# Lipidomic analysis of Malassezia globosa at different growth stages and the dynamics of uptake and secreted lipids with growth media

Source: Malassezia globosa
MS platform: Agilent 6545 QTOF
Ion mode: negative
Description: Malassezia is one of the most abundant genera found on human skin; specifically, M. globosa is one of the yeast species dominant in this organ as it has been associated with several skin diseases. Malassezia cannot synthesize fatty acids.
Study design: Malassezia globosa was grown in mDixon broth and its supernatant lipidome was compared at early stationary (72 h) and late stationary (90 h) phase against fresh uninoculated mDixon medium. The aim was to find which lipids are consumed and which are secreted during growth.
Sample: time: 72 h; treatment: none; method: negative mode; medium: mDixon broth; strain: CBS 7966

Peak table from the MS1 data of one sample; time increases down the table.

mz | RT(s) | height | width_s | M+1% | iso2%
501.362 | 1325 | 2.2e3 | 6 | - | -
415.309 | 1325 | 2.0e3 | 7 | - | -
1281.101 | 1325 | 2.0e3 | 5 | 62 | -
1713.143 | 1325 | 1.1e3 | 6 | 66 | -
475.316 | 1325 | 1.0e3 | 8 | - | -
1680.258 | 1325 | 1.0e3 | 6 | - | -
1218.136 | 1325 | 2.0e3 | 7 | 79 | 74
145.048 | 1325 | 1.7e3 | 6 | - | -
461.330 | 1325 | 1.5e3 | 7 | - | -
1847.142 | 1325 | 1.5e3 | 5 | - | -
446.320 | 1325 | 1.5e3 | 8 | - | -
1711.144 | 1325 | 1.3e3 | 6 | - | -
743.140 | 1325 | 1.2e3 | 7 | 67 | -
1682.258 | 1325 | 1.2e3 | 7 | - | -
1531.348 | 1325 | 1.1e3 | 5 | - | -
104.021 | 1325 | 1.1e3 | 13 | - | -
274.060 | 1325 | 9.3e2 | 11 | - | -
132.868 | 1326 | 1.4e3 | 6 | - | -
399.312 | 1326 | 1.3e3 | 9 | - | -
305.048 | 1326 | 1.1e3 | 9 | - | -
185.010 | 1326 | 1.0e3 | 4 | - | -
1055.046 | 1326 | 9.6e2 | 5 | 65 | 75
219.028 | 1326 | 9.1e2 | 3 | - | -
474.316 | 1326 | 1.7e3 | 10 | - | -
1902.114 | 1326 | 1.3e3 | 6 | - | -
418.326 | 1326 | 1.3e3 | 6 | - | -
413.309 | 1326 | 1.8e3 | 7 | - | -
444.321 | 1326 | 1.3e3 | 7 | - | -
769.623 | 1328 | 1.2e3 | 5 | - | -
1581.385 | 1329 | 1.7e3 | 5 | 132 | -
157.011 | 1329 | 1.4e3 | 12 | - | -
1869.456 | 1329 | 1.3e3 | 5 | - | -
1732.420 | 1330 | 1.1e3 | 5 | - | -
1734.419 | 1330 | 1.1e3 | 4 | - | -
1839.460 | 1330 | 1.6e3 | 4 | 149 | -
1763.415 | 1330 | 1.0e3 | 6 | 78 | -
1817.432 | 1330 | 9.5e2 | 3 | - | -
1677.428 | 1331 | 2.3e3 | 5 | 93 | 74
1675.427 | 1331 | 1.8e3 | 4 | - | -
1906.457 | 1331 | 1.2e3 | 3 | - | -
132.013 | 1331 | 1.0e3 | 12 | - | -
1844.150 | 1331 | 9.8e2 | 8 | - | -
1822.445 | 1331 | 9.6e2 | 5 | 66 | 52
149.009 | 1331 | 1.8e3 | 3 | - | -
1733.416 | 1331 | 1.1e3 | 5 | - | -
1735.419 | 1331 | 1.0e3 | 4 | 68 | 57
1831.429 | 1331 | 9.8e2 | 5 | 118 | -
1056.226 | 1331 | 2.2e3 | 5 | 110 | -
1913.449 | 1331 | 1.9e3 | 4 | 74 | 44
1718.409 | 1331 | 1.4e3 | 3 | 133 | -
1865.459 | 1331 | 1.2e3 | 4 | 128 | -
1676.430 | 1332 | 1.7e3 | 5 | - | -
166.041 | 1332 | 1.7e3 | 5 | - | -
1631.421 | 1332 | 1.1e3 | 4 | 111 | -
1680.428 | 1332 | 1.1e3 | 6 | 68 | -
1773.431 | 1332 | 1.0e3 | 3 | 129 | -
657.394 | 1334 | 1.0e3 | 4 | - | -
134.894 | 1334 | 1.7e3 | 9 | - | -
218.929 | 1334 | 1.0e3 | 9 | - | -
147.009 | 1334 | 1.4e3 | 2 | - | -
144.052 | 1336 | 1.0e3 | 4 | - | -
142.925 | 1336 | 9.1e2 | 15 | - | -
162.007 | 1336 | 1.1e3 | 4 | - | -
381.233 | 1339 | 1.4e3 | 4 | - | -
415.316 | 1340 | 1.6e3 | 11 | - | -
257.937 | 1340 | 1.2e3 | 11 | - | -
487.353 | 1341 | 1.6e3 | 5 | - | -
543.317 | 1342 | 1.2e3 | 37 | - | -
371.067 | 1343 | 1.3e3 | 3 | - | -
297.048 | 1343 | 2.3e3 | 3 | - | -
1715.369 | 1343 | 1.8e3 | 5 | - | -
139.007 | 1343 | 1.8e3 | 4 | - | -
415.321 | 1343 | 1.4e3 | 1 | - | -
1720.365 | 1344 | 1.3e3 | 6 | - | -
174.007 | 1344 | 1.2e3 | 4 | - | -
756.627 | 1344 | 1.2e3 | 3 | - | -
104.001 | 1344 | 1.1e3 | 6 | - | -
312.173 | 1345 | 9.2e2 | 29 | - | -
146.012 | 1346 | 1.1e3 | 10 | - | -
116.928 | 1346 | 1.6e3 | 4 | - | -
747.618 | 1346 | 1.0e3 | 8 | - | -
132.013 | 1347 | 1.0e3 | 2 | - | -
234.026 | 1347 | 9.3e2 | 10 | - | -
1027.868 | 1347 | 9.7e2 | 6 | - | -
769.621 | 1348 | 1.0e3 | 16 | - | -
825.630 | 1348 | 9.2e2 | 20 | - | -
530.321 | 1349 | 1.2e3 | 19 | - | -
500.310 | 1349 | 1.2e3 | 5 | - | -
516.324 | 1350 | 2.1e3 | 22 | - | -
157.016 | 1351 | 1.2e3 | 2 | - | -
118.996 | 1351 | 1.1e3 | 14 | - | -
513.326 | 1351 | 1.1e3 | 4 | - | -
235.023 | 1351 | 1.0e3 | 7 | - | -
337.207 | 1351 | 2.3e3 | 8 | - | -
824.631 | 1351 | 9.2e2 | 23 | - | -
472.385 | 1353 | 9.2e2 | 5 | - | -
517.322 | 1353 | 1.5e3 | 21 | - | -
118.900 | 1353 | 9.3e2 | 11 | - | -
207.010 | 1354 | 9.1e2 | 17 | - | -
490.316 | 1354 | 1.2e3 | 23 | - | -
297.154 | 1354 | 1.1e3 | 9 | - | -
461.331 | 1354 | 9.5e2 | 8 | - | -
486.355 | 1355 | 1.1e3 | 2 | - | -
443.319 | 1355 | 9.6e2 | 4 | - | -
532.319 | 1355 | 9.7e2 | 8 | - | -
559.318 | 1356 | 9.5e2 | 10 | - | -
163.003 | 1356 | 1.1e3 | 10 | - | -
142.924 | 1356 | 9.4e2 | 3 | - | -
531.318 | 1357 | 1.8e3 | 16 | - | -
529.323 | 1357 | 1.0e3 | 4 | - | -
462.314 | 1357 | 1.2e3 | 17 | - | -
501.307 | 1357 | 1.1e3 | 19 | - | -
1092.738 | 1358 | 1.2e3 | 4 | 178 | -
1980.472 | 1358 | 1.1e3 | 4 | - | -
157.013 | 1358 | 1.2e3 | 16 | - | -
166.041 | 1359 | 1.8e3 | 8 | - | -
136.862 | 1359 | 9.8e2 | 4 | - | -
1939.475 | 1360 | 1.2e3 | 5 | 113 | -
1442.190 | 1360 | 1.0e3 | 10 | - | -
1025.163 | 1360 | 9.7e2 | 8 | - | -
1954.471 | 1360 | 9.5e2 | 3 | 114 | 104
186.007 | 1360 | 2.1e3 | 9 | - | -
315.078 | 1360 | 1.6e3 | 7 | - | -
1095.241 | 1360 | 1.3e3 | 2 | - | -
1220.135 | 1360 | 9.5e2 | 10 | - | -
1918.481 | 1360 | 2.2e3 | 6 | 82 | 60
1602.374 | 1360 | 1.7e3 | 7 | - | -
1913.477 | 1360 | 1.5e3 | 6 | 137 | -
246.065 | 1360 | 9.3e2 | 7 | - | -
1439.191 | 1360 | 9.1e2 | 8 | - | -
115.002 | 1361 | 2.1e3 | 8 | - | -
1500.159 | 1361 | 2.1e3 | 9 | 124 | -
225.026 | 1361 | 1.8e3 | 2 | - | -
1755.446 | 1361 | 1.7e3 | 4 | - | -
1027.162 | 1361 | 1.3e3 | 4 | 56 | -
114.005 | 1361 | 1.2e3 | 7 | - | -
1748.445 | 1361 | 1.1e3 | 3 | - | -
172.064 | 1361 | 1.0e3 | 5 | - | -
314.080 | 1361 | 2.3e3 | 7 | - | -
241.057 | 1361 | 2.2e3 | 4 | - | -
1779.442 | 1361 | 1.9e3 | 4 | 109 | 94
1777.441 | 1361 | 1.5e3 | 4 | - | -
1895.437 | 1361 | 1.3e3 | 3 | - | -
1281.100 | 1361 | 1.3e3 | 9 | - | -
272.984 | 1361 | 9.2e2 | 7 | - | -
1847.146 | 1361 | 1.3e3 | 10 | 54 | -
298.049 | 1361 | 1.3e3 | 9 | - | -
1601.375 | 1361 | 1.2e3 | 6 | - | -
1828.428 | 1361 | 1.1e3 | 4 | - | -
1805.440 | 1361 | 1.1e3 | 4 | 155 | -
431.301 | 1361 | 1.0e3 | 8 | - | -
1865.439 | 1361 | 9.9e2 | 4 | 106 | 92
460.334 | 1361 | 9.4e2 | 4 | - | -
1655.404 | 1362 | 2.3e3 | 4 | 130 | -
1499.157 | 1362 | 1.6e3 | 8 | - | -
1756.443 | 1362 | 1.4e3 | 4 | 65 | -
1832.487 | 1362 | 1.3e3 | 3 | - | -
128.002 | 1362 | 1.1e3 | 7 | - | -
1629.406 | 1362 | 1.1e3 | 4 | - | -
1441.190 | 1362 | 1.1e3 | 8 | - | -
530.467 | 1362 | 9.3e2 | 5 | - | -
1705.441 | 1362 | 1.8e3 | 3 | - | -
1721.214 | 1362 | 1.5e3 | 9 | - | -
1790.441 | 1362 | 1.5e3 | 5 | - | -
1778.445 | 1362 | 1.4e3 | 4 | - | -
1529.356 | 1362 | 1.2e3 | 6 | 77 | -
289.059 | 1362 | 1.1e3 | 6 | - | -
1654.403 | 1362 | 1.0e3 | 5 | - | -
1846.144 | 1362 | 2.0e3 | 9 | - | -
1604.373 | 1362 | 1.9e3 | 7 | 82 | -
1280.101 | 1362 | 1.8e3 | 10 | - | -
509.317 | 1362 | 1.7e3 | 6 | - | -
1559.126 | 1362 | 1.2e3 | 6 | 137 | -
313.219 | 1362 | 1.2e3 | 8 | - | -
1783.439 | 1362 | 1.1e3 | 5 | - | -
1763.429 | 1362 | 1.1e3 | 4 | 89 | 74
1564.121 | 1362 | 1.0e3 | 8 | 63 | -
713.623 | 1362 | 1.0e3 | 5 | - | -
527.449 | 1363 | 1.9e3 | 7 | - | -
453.291 | 1363 | 1.8e3 | 9 | - | -
1727.210 | 1363 | 1.3e3 | 8 | 70 | -
500.366 | 1363 | 1.2e3 | 8 | - | -
203.000 | 1363 | 1.1e3 | 5 | - | -
1221.132 | 1363 | 9.4e2 | 9 | - | -
744.141 | 1363 | 9.2e2 | 9 | - | -
529.464 | 1363 | 2.1e3 | 4 | - | -
428.272 | 1363 | 2.1e3 | 6 | - | -
145.049 | 1363 | 2.1e3 | 9 | - | -
191.000 | 1363 | 1.9e3 | 7 | - | -
1903.113 | 1363 | 1.7e3 | 9 | - | -
371.068 | 1363 | 1.6e3 | 6 | - | -
275.056 | 1363 | 1.5e3 | 6 | - | -
399.312 | 1363 | 1.3e3 | 7 | - | -
1790.389 | 1363 | 1.2e3 | 5 | - | -
304.051 | 1363 | 1.1e3 | 6 | - | -
607.460 | 1363 | 1.0e3 | 8 | 53 | -
202.002 | 1363 | 9.7e2 | 7 | - | -
1279.103 | 1363 | 2.3e3 | 10 | - | -
1905.111 | 1363 | 1.7e3 | 9 | 63 | -
1841.146 | 1363 | 1.4e3 | 9 | - | -
